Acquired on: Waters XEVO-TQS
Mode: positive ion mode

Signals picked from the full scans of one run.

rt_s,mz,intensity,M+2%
771,499.027,4.9e6,-
771,499.216,4.8e6,-
771,251.700,4.8e6,-
771,498.964,4.8e6,-
771,252.330,4.7e6,-
771,498.712,4.6e6,-
771,498.523,3.9e6,-
771,352.968,3.6e6,-
771,498.397,3.5e6,-
771,499.405,3.1e6,-
771,279.491,2.9e6,-
771,325.178,2.6e6,-
771,251.511,2.4e6,-
773,252.078,6.5e6,-
773,498.649,4.7e6,-
773,278.483,3.9e6,-
773,149.224,3.9e6,-
773,148.783,3.7e6,-
773,148.846,3.7e6,-
773,148.720,3.6e6,-
773,317.868,3.5e6,-
773,227.878,3.5e6,-
773,498.460,3.4e6,-
773,351.455,3.0e6,-
773,249.242,2.8e6,-
773,365.381,2.8e6,-
775,328.392,3.4e6,-
779,239.789,1.8e7,-
779,334.819,9.2e6,-
779,409.175,8.4e6,-
779,409.238,8.0e6,-
779,408.671,6.9e6,-
779,335.072,6.5e6,-
779,241.301,5.6e6,-
779,331.480,5.0e6,-
781,240.419,2.6e7,-
781,240.104,2.5e7,-
781,240.293,2.5e7,-
781,240.230,2.5e7,-
781,240.356,2.5e7,-
781,240.041,2.5e7,-
781,240.482,2.2e7,-
781,239.978,2.1e7,-
781,239.852,2.0e7,-
781,240.545,1.7e7,-
781,267.959,1.4e7,-
781,326.060,1.4e7,-
781,268.400,1.4e7,-
781,268.274,1.3e7,-
781,326.186,1.3e7,-
781,409.049,9.7e6,-
781,402.055,9.6e6,-
781,409.112,9.6e6,-
781,408.923,8.7e6,-
781,402.118,8.4e6,-
781,401.929,8.1e6,-
781,409.301,8.0e6,-
781,408.860,7.8e6,-
781,409.364,7.4e6,-
781,408.734,7.2e6,-
781,401.803,7.2e6,-
781,335.135,7.0e6,-
781,334.945,6.3e6,-
781,408.608,6.1e6,-
781,408.545,5.9e6,-
781,367.083,5.5e6,-
781,367.335,5.2e6,-
781,363.050,5.1e6,-
781,335.513,5.1e6,-
783,240.167,2.6e7,-
783,326.312,1.4e7,-
783,268.085,1.4e7,-
783,267.896,1.2e7,-
783,325.871,1.1e7,-
783,90.923,1.0e7,-
783,402.370,9.5e6,-
783,402.181,9.4e6,-
783,402.433,9.1e6,-
783,346.099,8.9e6,-
783,408.986,8.8e6,-
783,402.244,8.6e6,-
783,402.496,8.2e6,-
783,402.307,7.9e6,-
783,401.866,7.8e6,-
783,267.706,7.6e6,-
783,408.797,7.6e6,-
783,401.992,7.5e6,-
783,335.261,7.3e6,-
783,345.721,5.6e6,-
783,363.554,5.3e6,-
783,241.364,5.2e6,-
783,363.491,4.9e6,-
785,388.381,2.4e7,-
785,388.129,2.3e7,-
785,388.192,2.2e7,-
785,388.318,2.2e7,-
785,387.940,2.2e7,-
785,388.003,2.1e7,-
785,388.066,2.1e7,-
785,459.961,2.1e7,-
